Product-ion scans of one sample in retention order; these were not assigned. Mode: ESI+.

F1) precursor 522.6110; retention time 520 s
mass/charge	Abundance
109.1028	882
124.1196	999
124.9970	666
135.1207	682
137.0595	632
147.1171	699
153.1280	649
163.1101	849
165.0502	632
165.1295	632
179.1547	649
179.1786	666
186.1018	866
192.1364	666
193.0871	749
195.2114	632
205.1910	732
221.1238	832
222.8793	799
229.0484	649
240.2674	682
250.8869	649
264.1350	949
265.1216	816
267.2646	632
279.1366	749
303.1586	699
305.2693	882
329.1752	832
367.2098	732
403.1885	699
419.2512	649
420.3114	699
439.3137	649
506.5439	682
520.7935	932

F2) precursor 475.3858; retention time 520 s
mass/charge	Abundance
95.0853	513
123.0436	929
177.1622	569
179.0668	610
191.1092	485
202.1235	610
205.1539	527
207.0999	500
247.0524	610
249.0743	485
249.1497	596
250.1529	555
253.1745	485
259.0735	541
281.2121	666
282.2069	541
305.1545	735
319.1704	513
320.2309	500
331.2295	624
345.1768	652
361.2274	583
373.0684	513
373.2798	652
375.2744	500
387.3271	527
415.3440	500
418.2859	500
429.3391	500
435.3078	541
454.3180	513
456.2928	541
472.3925	527
473.3247	527
473.3723	860
473.3963	999

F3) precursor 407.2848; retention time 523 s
mass/charge	Abundance
94.0708	500
95.0210	792
99.0676	487
119.0826	475
121.1001	451
123.0417	512
133.1036	426
134.9969	512
137.0940	439
163.1147	767
179.0715	597
194.1195	524
209.0717	487
214.2460	573
223.0956	487
227.7393	487
239.0927	426
252.1013	548
259.1752	585
268.2865	597
269.0662	439
273.0935	560
277.2270	609
294.3580	524
295.1565	536
295.1918	597
305.1710	524
320.1978	451
325.3505	426
357.2239	536
359.2506	560
404.2790	475
405.2214	999
405.2993	573
405.3193	451
405.3356	475

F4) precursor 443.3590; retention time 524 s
mass/charge	Abundance
119.0805	160
123.1125	192
125.1014	197
128.9596	229
135.1181	211
145.0624	147
151.0731	179
165.1189	165
169.1120	261
179.1356	156
184.0625	307
195.1442	188
218.0971	147
219.1683	147
241.0696	192
246.0893	188
252.1489	197
257.1639	215
259.1562	170
261.1176	188
315.0724	124
315.2244	147
324.2316	183
341.2575	316
345.2252	183
359.1868	160
369.2255	160
379.2049	133
385.2791	179
387.2937	133
401.1878	170
428.2761	160
440.3292	160
441.3011	170
441.3535	999

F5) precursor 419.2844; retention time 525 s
mass/charge	Abundance
98.9865	436
121.0652	471
123.1148	562
123.1346	482
127.0726	562
147.1169	585
153.0464	413
158.0957	551
158.9727	436
160.1090	528
161.1255	528
164.1077	459
171.1343	551
193.0868	494
193.2057	459
205.1906	540
207.1425	425
209.1229	712
250.1147	436
260.1634	505
291.2388	459
305.1748	666
313.2241	448
319.2196	413
331.2397	574
347.2474	494
351.1750	436
361.1587	700
361.2381	459
375.1889	528
377.1885	471
402.3369	425
416.3051	482
417.2746	999
417.3020	459
417.3175	540

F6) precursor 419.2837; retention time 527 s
mass/charge	Abundance
109.0624	409
143.0774	500
146.1049	409
149.0935	477
149.1275	511
153.0565	432
158.0958	466
162.0543	590
179.1785	386
193.0400	568
207.0711	511
207.1313	670
222.8852	386
242.1497	477
253.0667	386
257.1133	454
263.1675	466
289.2318	522
303.1550	477
312.2355	534
315.1861	534
331.0410	522
347.2145	375
349.1494	375
350.2734	454
359.1836	386
359.2246	579
361.1667	386
375.2790	386
392.2608	409
416.3990	443
417.2378	409
417.2754	999
417.2861	500
417.3337	420
417.3622	409

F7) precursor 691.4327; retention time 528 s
mass/charge	Abundance
158.9651	412
165.1728	394
177.1648	447
192.0899	377
211.1031	385
233.0780	359
280.8849	447
311.1321	394
316.2363	464
358.3134	604
359.2741	438
359.3081	604
361.3217	421
377.2050	999
392.0758	359
393.2984	368
396.4070	368
397.3229	464
406.3114	403
407.1825	421
411.4709	403
419.3813	438
430.9293	447
481.3104	368
486.2572	394
571.3876	368
577.4553	368
599.4316	421
629.3851	429
629.4750	377
634.4684	377
654.3593	403
661.2659	377
688.5335	464
689.4445	421
689.5085	517

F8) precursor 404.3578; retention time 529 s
mass/charge	Abundance
105.0673	376
109.0977	426
133.1016	445
134.0562	346
147.1243	346
149.0959	514
152.0682	426
191.1091	495
204.1743	386
209.0347	326
215.1126	326
218.1445	495
223.0961	426
226.9535	514
245.0760	376
247.1962	336
251.1280	356
273.1961	317
291.1576	356
304.2614	426
311.0829	326
317.2198	416
324.2787	406
330.1651	366
331.1858	386
333.1736	406
342.2626	406
343.2021	356
361.1931	396
363.3296	336
378.3069	376
385.2289	643
389.2159	465
401.2841	326
402.4050	386
404.3540	999

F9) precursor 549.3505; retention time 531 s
mass/charge	Abundance
121.0958	138
139.0798	163
153.0834	145
153.1253	145
161.0596	148
161.0826	160
165.1292	151
177.0613	148
179.0690	138
185.0837	148
185.1199	145
186.0852	145
189.0564	145
198.1783	173
207.0666	223
225.0757	999
307.2297	145
348.1975	141
376.1804	254
377.1930	232
433.2510	305
435.3818	166
437.2133	452
438.8856	154
439.2190	229
445.2883	160
447.3819	204
448.2584	145
471.4534	148
475.3508	160
489.3202	635
490.3192	374
491.3347	166
493.1761	157
547.3849	283
547.4230	283

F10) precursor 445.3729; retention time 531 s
mass/charge	Abundance
95.0483	702
97.1005	593
107.9697	874
123.1192	593
124.1194	593
128.9552	812
135.0812	796
137.0569	656
149.1079	999
163.0717	702
185.1118	749
193.0895	967
201.0098	671
229.1835	749
240.1744	640
258.1033	687
269.0437	718
271.1338	609
279.1261	656
298.1816	937
307.1111	687
314.1759	656
319.0703	687
334.1564	656
335.1744	624
338.3959	765
353.2256	640
358.2898	656
377.1229	609
377.2388	890
390.2371	687
401.3196	874
407.1901	609
425.2707	624
438.3437	765
443.3547	952

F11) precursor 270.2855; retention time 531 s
mass/charge	Abundance
107.1028	644
111.0437	474
129.0501	999
135.1205	779
149.1006	626
152.1515	762
161.0094	609
171.1031	626
184.0950	576
185.1172	525
186.1287	829
222.1130	440
251.1576	576
252.1332	423
253.1329	491
268.2640	644

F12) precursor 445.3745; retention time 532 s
mass/charge	Abundance
106.9525	536
107.0843	522
109.1129	835
123.1126	536
148.1180	596
153.1302	507
165.0806	626
191.0594	701
229.1595	715
236.1691	581
265.1859	536
273.2650	596
277.1413	581
279.1761	701
289.2417	641
293.2225	551
305.2097	671
311.1353	730
321.1393	551
339.2313	566
345.0554	551
347.2253	522
359.3040	611
360.2176	536
380.2563	656
386.2450	790
387.2588	581
387.2905	536
389.2117	865
400.2399	581
401.3397	999
424.7620	536
431.1935	715
437.3443	835
443.3458	790
443.4012	551

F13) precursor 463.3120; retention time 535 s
mass/charge	Abundance
106.8495	161
109.0996	165
121.0979	168
123.1179	190
139.0374	146
152.1538	139
156.0792	154
161.0951	146
179.1009	154
181.0934	139
188.1569	165
189.1574	161
203.1457	165
219.0563	168
220.0531	161
221.1231	139
225.0829	143
239.0619	143
273.9231	157
274.1801	146
277.2104	143
278.1125	146
289.7696	150
307.0340	161
335.2090	161
351.1761	999
369.3133	172
373.3436	150
401.2979	165
403.2393	139
405.3884	150
443.3118	161
444.3140	154
444.3517	161
461.2685	406
461.3590	289

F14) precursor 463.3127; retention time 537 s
mass/charge	Abundance
105.0672	168
109.1038	209
123.9421	165
124.9367	168
125.1348	168
141.0655	193
157.0513	176
183.0621	277
193.0508	176
209.1409	180
231.9093	173
239.0560	173
249.1398	165
257.1927	165
267.2120	173
267.9641	188
292.0749	168
293.0451	180
296.0544	180
297.2303	173
321.1712	249
349.7404	168
351.1339	173
351.1771	999
353.1965	441
393.3137	173
405.4127	180
407.2411	201
408.2549	173
423.3519	193
425.2993	196
447.3780	185
461.2555	188
461.3305	289
461.3613	305
461.3748	257

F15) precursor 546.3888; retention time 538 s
mass/charge	Abundance
113.0600	484
123.0397	515
167.0633	525
177.0904	474
181.0821	484
195.0967	495
203.8614	504
221.0553	495
226.9563	454
229.0872	545
237.0845	535
243.0795	464
244.1357	504
266.1428	504
281.1390	484
292.2417	454
321.1914	484
325.0997	545
371.1750	504
375.2699	474
377.1820	555
390.2883	535
403.3103	616
432.3504	454
433.2637	585
434.2513	716
437.2083	697
459.3534	454
459.3764	525
489.3226	999
497.3707	545
543.3776	737
543.4139	817
543.4286	909
544.3639	686
544.4335	666

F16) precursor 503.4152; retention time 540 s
mass/charge	Abundance
141.0607	259
152.0630	291
163.0766	266
193.1613	297
194.1168	348
208.1059	272
214.1208	272
221.1202	297
237.1033	348
239.0989	411
265.0981	259
275.1267	266
277.1409	316
281.0978	518
289.2117	259
305.1363	291
332.2001	297
343.1830	335
355.1244	278
375.2117	259
389.1681	297
390.3075	322
391.2124	329
393.2205	411
393.2977	297
403.3252	386
415.3988	278
416.3129	291
437.3604	436
441.4049	651
462.7724	367
485.3983	386
487.3321	272
500.2729	303
501.2795	329
501.3908	999

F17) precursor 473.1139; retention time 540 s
mass/charge	Abundance
97.1004	294
116.0501	926
123.1169	279
128.1449	279
157.0811	279
172.1114	999
173.1165	316
185.1441	323
193.1226	272
196.1742	331
202.0748	279
218.0647	272
249.1490	316
251.1984	382
254.0169	338
261.1786	301
263.1314	397
268.0244	287
286.0287	287
299.2442	294
308.2733	279
310.7489	308
347.1655	323
357.2767	294
362.2752	294
403.3233	338
413.2970	272
413.4022	323
416.3535	272
417.2190	367
470.3948	287
471.0966	580
471.3102	734
471.3359	397
471.3460	551
471.3794	742

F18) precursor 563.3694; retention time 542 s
mass/charge	Abundance
123.0443	222
129.0616	200
137.1322	235
150.0696	187
158.9629	278
179.0710	456
181.0858	200
197.0787	999
198.0825	191
207.1336	191
224.0693	213
226.9521	226
236.1275	343
239.0939	352
241.1040	313
249.1119	226
253.0984	204
265.1537	256
279.0921	230
282.3177	195
319.1257	200
337.2513	235
391.2106	343
392.2167	222
393.2259	330
393.2590	191
407.1343	252
448.2725	352
449.2756	226
449.3425	208
457.7179	195
503.3395	230
542.5543	269
560.3941	587
561.3536	356
561.3862	951

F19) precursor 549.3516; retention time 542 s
mass/charge	Abundance
97.0987	326
109.1061	348
123.0443	400
133.0855	473
133.1039	355
153.0617	333
161.1409	459
165.0583	585
183.0645	999
202.1205	370
235.1245	348
269.0375	326
275.1967	385
291.2663	311
293.1716	370
295.1686	311
320.1060	333
349.2089	340
365.1976	348
376.1935	577
377.1902	503
379.2444	355
391.3353	326
403.2762	318
434.2317	348
489.3259	607
489.3740	326
534.4578	407
546.3836	488
546.4614	444
547.2751	340
547.3359	755
547.3790	326
547.4226	318
547.4772	333
547.7031	348

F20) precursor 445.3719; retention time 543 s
mass/charge	Abundance
109.0998	573
110.0728	632
114.0569	955
125.0949	588
127.0436	602
129.0729	529
147.0712	617
149.0264	881
182.0540	573
203.1007	573
215.1331	690
225.1551	720
227.0165	705
230.0856	632
234.0849	646
239.0194	602
244.8081	573
253.1775	529
261.1116	646
263.1255	558
263.1643	514
275.2000	573
279.1664	705
284.1835	500
284.2674	588
301.8154	999
318.8005	734
319.1666	646
333.2209	588
385.2681	543
388.3095	676
400.2562	573
409.3260	529
411.2530	661
443.2877	543
443.3375	749

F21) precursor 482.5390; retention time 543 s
mass/charge	Abundance
93.0699	394
98.1113	394
108.0918	490
109.1040	413
111.1173	490
122.0396	605
123.0398	355
149.1348	403
151.0392	490
151.1503	653
154.0875	355
158.1008	355
159.2064	432
165.1678	451
166.1668	413
168.9104	451
169.1511	355
172.1201	375
183.1378	394
193.1617	442
207.2115	384
212.0990	461
213.0160	394
218.1210	384
218.1592	422
219.1746	432
242.2891	509
247.8694	394
254.2892	845
256.2758	528
282.3217	394
283.3152	384
294.1471	403
412.3678	422
417.2239	365
464.5241	999

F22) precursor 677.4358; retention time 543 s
mass/charge	Abundance
98.0778	331
117.0942	338
134.9981	316
144.0743	367
196.0994	331
211.0944	345
277.1813	338
279.0832	382
283.1946	338
321.1645	426
331.1931	294
332.2661	286
336.1922	286
378.1831	294
409.2817	338
433.3456	286
443.3883	345
444.4492	294
463.3730	345
475.0476	323
479.2997	323
491.3220	360
497.2869	463
515.3615	286
530.3843	323
591.3312	331
595.4232	294
611.4298	301
613.5232	323
618.4065	353
643.4078	286
673.5172	345
674.4692	551
675.3896	382
675.4528	559
675.4932	999

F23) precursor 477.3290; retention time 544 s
mass/charge	Abundance
109.1018	285
111.1172	279
116.0486	298
123.0817	261
126.0985	248
153.0547	416
154.0601	459
171.0749	298
179.1144	360
180.0998	267
181.1178	279
181.1553	248
197.0452	310
233.1173	248
245.1661	279
249.1839	273
252.1396	410
253.0701	465
272.2460	273
305.1753	385
333.1334	267
343.1355	248
349.2010	261
361.0906	292
363.2838	329
365.1954	999
391.3512	255
405.2990	372
415.3237	279
421.3315	348
424.3314	292
427.9881	261
475.2927	323
475.3238	441
475.3714	323
475.4084	366

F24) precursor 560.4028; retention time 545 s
mass/charge	Abundance
97.1104	88
133.0656	77
151.0768	417
179.0715	516
180.0699	134
180.0880	102
181.1209	82
197.0816	999
207.1339	87
215.0936	96
216.0943	83
228.1452	76
233.1902	102
235.1333	134
236.1298	132
239.0927	193
279.0953	80
345.2069	85
391.2070	286
392.2764	82
446.2493	239
446.3263	76
447.2527	165
448.2650	381
449.2710	195
451.2328	524
452.2281	120
481.2488	80
482.3104	98
502.3208	99
503.3352	330
504.3354	178
557.4147	113
557.4338	170
557.5043	83
558.3752	903

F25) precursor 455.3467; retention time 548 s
mass/charge	Abundance
68.1016	52
95.0891	42
107.0498	50
113.0601	50
135.0422	40
136.0453	45
141.0917	65
152.9481	55
153.0547	999
154.0568	200
154.9360	42
171.0663	214
173.0719	49
177.0562	45
181.1581	56
187.1403	54
197.0789	41
207.1628	58
235.1031	61
247.2056	43
256.1408	41
262.2771	75
330.2953	42
360.8490	46
366.3024	43
369.2682	41
371.2175	58
376.2155	47
387.2512	52
413.2574	90
414.2573	47
437.3980	47
452.3599	41
452.4826	85
453.2281	43
453.2831	55

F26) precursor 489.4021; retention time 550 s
mass/charge	Abundance
97.0613	394
99.0380	394
119.0871	355
137.0593	374
147.0059	423
149.0958	394
158.9627	384
171.1005	384
175.1096	384
192.1008	432
207.1024	547
222.1219	374
231.2613	394
235.1334	365
242.8344	394
283.1541	365
288.9276	423
293.1305	355
306.1701	355
319.2232	413
321.1428	423
362.2906	413
363.2459	374
375.3291	711
379.2324	365
401.3354	384
406.3352	394
417.2113	365
419.2669	365
430.3383	365
430.3838	365
431.3520	442
433.3328	384
485.1866	413
487.3044	912
487.3741	999

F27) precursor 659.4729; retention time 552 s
mass/charge	Abundance
141.9559	316
158.9678	309
168.1068	345
209.1244	403
217.0757	309
235.1273	395
261.0793	309
269.1518	324
277.1661	309
279.0779	352
301.1758	324
306.2050	374
317.2563	403
372.2111	345
391.2917	324
403.9876	345
405.2287	395
417.2765	403
443.3251	460
447.1931	338
465.3288	453
533.5192	359
547.3408	999
553.4938	381
577.4561	510
578.4648	395
599.4337	424
600.4433	762
601.4553	331
602.3909	611
623.8893	324
656.9377	410
657.3906	324
657.4774	834
657.4849	532
657.9257	338

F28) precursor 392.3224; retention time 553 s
mass/charge	Abundance
95.0872	317
99.0817	317
111.0459	365
114.0952	396
121.0981	404
122.0575	555
123.0619	404
126.1009	333
127.0750	341
139.1081	389
149.0245	999
150.0233	333
153.0565	753
165.0475	333
167.0326	278
169.0450	325
177.0244	396
179.1066	293
189.1606	349
227.1485	317
232.1188	293
237.1461	317
240.2549	317
252.2715	444
260.1348	452
290.2956	325
295.0934	325
307.1498	333
319.1382	309
331.2619	293
332.2987	365
333.2609	357
374.2339	325
389.2597	317
389.4634	341
390.2536	396

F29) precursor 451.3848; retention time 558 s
mass/charge	Abundance
114.0922	410
127.0728	431
135.1207	379
156.0256	368
163.1202	410
164.9965	536
199.0790	431
201.0044	484
208.1552	431
236.0043	410
237.0144	484
237.1799	463
263.1611	357
265.1052	389
279.1465	484
280.1583	357
292.1299	452
295.1790	389
301.1416	494
303.2348	368
319.1924	442
322.3499	357
335.2259	400
338.3532	400
339.3380	400
352.4224	431
379.2406	357
391.4023	368
392.2625	473
394.2030	368
403.1964	463
435.2288	368
448.2706	526
448.4950	357
449.2782	999
449.3595	379

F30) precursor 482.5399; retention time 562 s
mass/charge	Abundance
49.9571	34
148.1129	85
149.0942	70
165.0806	37
167.1100	62
176.0722	35
176.1067	216
188.1489	38
194.1166	169
204.1028	85
212.1307	71
219.0653	38
222.1126	249
223.1152	56
230.2499	72
237.1132	36
240.1188	54
240.1466	35
240.2706	49
241.2693	37
244.0942	54
254.2841	347
255.2894	52
258.2767	120
262.1050	164
268.2966	52
282.3144	102
290.2173	37
296.3388	44
364.2289	35
374.2303	999
393.2101	40
405.3447	42
464.5179	202
465.5280	65
480.5101	50

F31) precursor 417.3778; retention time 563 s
mass/charge	Abundance
94.0709	178
97.0221	182
107.0863	209
111.0186	209
112.1138	244
121.0630	200
122.1098	173
153.0489	244
155.0746	173
157.8055	173
179.1304	200
193.0840	160
195.0637	169
216.9260	213
221.1530	191
225.0712	226
230.0883	169
279.1594	186
291.1131	182
293.1474	218
294.1228	182
295.1819	186
301.1757	160
331.2072	200
349.1898	164
357.2011	338
357.2432	195
357.2921	160
359.2101	178
359.2648	311
375.2506	186
403.3196	164
415.1810	235
415.2758	373
415.3561	209
417.3753	999

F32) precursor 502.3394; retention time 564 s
mass/charge	Abundance
97.0671	753
109.0642	579
123.0793	825
135.0001	738
156.0426	825
158.9667	970
162.0843	724
181.0827	608
193.0866	651
213.1259	593
235.1392	637
237.1026	767
249.1082	593
273.1002	637
275.1333	622
279.1565	565
291.2225	579
346.1501	710
357.3218	854
359.2621	825
375.3158	593
376.3173	565
387.2269	579
413.2639	565
413.3374	651
416.8125	622
417.3328	724
431.3499	608
433.3281	622
435.2582	680
444.3407	651
458.2774	622
485.3857	999
499.2948	999
499.3666	651
500.4643	565

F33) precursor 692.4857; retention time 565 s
mass/charge	Abundance
153.0538	181
192.8766	169
196.0712	189
206.1324	189
226.9509	590
235.0905	173
248.1386	295
251.1291	185
252.2437	165
277.1411	181
284.1526	177
285.1602	169
289.1467	169
294.9334	165
305.1573	165
334.8536	177
348.1862	169
360.3232	999
377.2036	436
377.2357	201
378.2006	177
419.3073	208
432.2932	232
451.2592	189
481.1089	177
520.3214	173
543.7547	204
561.3405	228
561.4045	185
587.5081	201
610.4681	248
611.4726	216
632.4516	460
633.4497	401
689.4971	263
690.4891	177

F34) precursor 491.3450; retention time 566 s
mass/charge	Abundance
107.0883	423
111.0814	451
121.0563	384
165.1317	394
181.0909	442
192.0675	528
205.1221	442
205.1563	413
213.1115	461
226.9519	701
231.0553	394
249.1774	432
278.1492	451
282.1869	461
317.1603	394
317.2064	423
321.1247	509
333.1332	509
334.2748	423
347.2040	403
373.2905	835
375.3292	432
379.2027	672
379.2259	538
379.8835	490
380.2521	432
403.3075	538
432.1732	432
477.4783	711
488.4033	999
489.2472	730
489.2641	451
489.3187	951
489.3573	758
489.4019	740
489.4416	509

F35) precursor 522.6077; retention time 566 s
mass/charge	Abundance
109.0664	719
113.0726	573
124.0484	559
133.0807	573
137.1337	546
144.0454	786
150.1376	533
153.0538	613
157.0811	639
160.0963	679
163.0741	679
165.0498	573
205.0851	573
207.2197	653
235.1637	586
237.1028	626
255.1666	653
263.1994	719
270.3259	746
281.2448	559
291.1741	586
291.2241	706
304.7402	586
319.1447	586
329.2359	653
365.1181	653
432.3842	586
461.2154	559
464.5248	879
465.5169	653
466.5266	999
481.2835	586
520.1929	559
520.4179	919
520.5516	746
520.8150	626

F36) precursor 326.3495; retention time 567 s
mass/charge	Abundance
98.0974	126
109.0976	168
110.1019	149
111.1129	138
112.1159	195
113.1298	195
135.0835	122
161.1281	122
163.0996	50
175.1754	176
182.1880	134
183.1780	210
184.1139	126
196.0629	203
218.1178	184
230.7742	84
241.8429	115
248.1387	61
249.1430	42
263.1155	149
266.2873	425
282.7657	111
283.3148	134
283.8746	73
284.2945	999
284.7572	84
285.2986	456
286.3109	188
287.0085	111
311.1809	134
324.3393	130
326.3499	149

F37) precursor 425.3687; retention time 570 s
mass/charge	Abundance
107.0863	533
109.0997	573
111.1192	573
121.1089	706
123.0441	999
123.0794	533
125.0992	533
135.1135	546
137.0965	506
149.9816	559
152.0754	759
161.1306	519
164.1026	519
171.1160	506
175.1079	613
181.0775	573
189.0919	559
193.0784	506
201.0661	479
219.1389	506
235.0936	479
253.2025	519
257.1895	493
267.1274	546
286.2267	573
289.1434	533
295.1647	626
296.1504	493
296.9764	812
313.3649	679
347.3178	573
358.1955	493
371.1786	506
374.2795	692
383.3050	586
423.2252	519

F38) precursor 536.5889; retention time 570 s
mass/charge	Abundance
115.0750	463
121.0629	505
123.1169	484
129.0522	463
139.1126	515
163.0335	452
184.8952	505
217.0843	526
229.1992	463
233.1081	484
251.2396	494
265.0431	505
265.1054	515
266.2841	484
277.1808	473
283.1975	505
284.2900	484
285.2993	704
303.1268	610
307.3028	505
308.1477	526
353.4014	515
363.3519	568
379.2515	463
399.3582	978
403.3355	536
421.2945	484
473.4302	463
474.3878	473
492.5524	652
495.2646	904
520.5751	473
521.5648	652
533.4028	768
534.3390	715
534.5562	999

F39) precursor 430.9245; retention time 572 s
mass/charge	Abundance
109.0996	197
113.0027	170
123.0440	270
143.0938	192
149.1394	179
158.9635	999
171.1238	183
173.1344	257
193.1198	215
195.1219	165
224.0719	170
227.1031	174
235.0996	220
248.1134	165
248.1479	192
249.1082	289
251.1606	183
253.1359	151
261.1111	170
263.1606	151
295.1578	183
311.7778	202
318.1854	188
335.1814	192
336.1806	165
341.1775	165
343.1352	183
371.2091	202
387.2270	188
388.2476	215
393.3491	156
401.2396	170
411.3634	220
415.2497	202
429.2852	234
429.3582	170

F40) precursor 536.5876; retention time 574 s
mass/charge	Abundance
101.1227	441
109.1143	461
116.0786	402
123.1154	842
125.1371	568
140.0085	509
173.0796	411
185.8355	529
189.0536	500
200.9590	529
225.1519	470
263.1220	431
271.3174	431
284.2945	617
292.2519	509
305.0880	461
305.8498	431
315.7619	402
321.2319	431
322.2458	470
325.1894	411
385.3106	411
442.3491	411
445.3471	441
471.3696	421
473.4149	411
475.4550	431
492.5454	999
495.2634	666
496.1774	470
520.5769	607
524.8520	441
533.3342	451
533.3840	686
533.4473	451

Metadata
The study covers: Acropora, Porites
Acquired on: maXis
Transect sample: D
Method: maXis qTOF positive mode
Extract: 70% methanol
Material: coral or algae tissue disc
Setting: Starbuck island
Study: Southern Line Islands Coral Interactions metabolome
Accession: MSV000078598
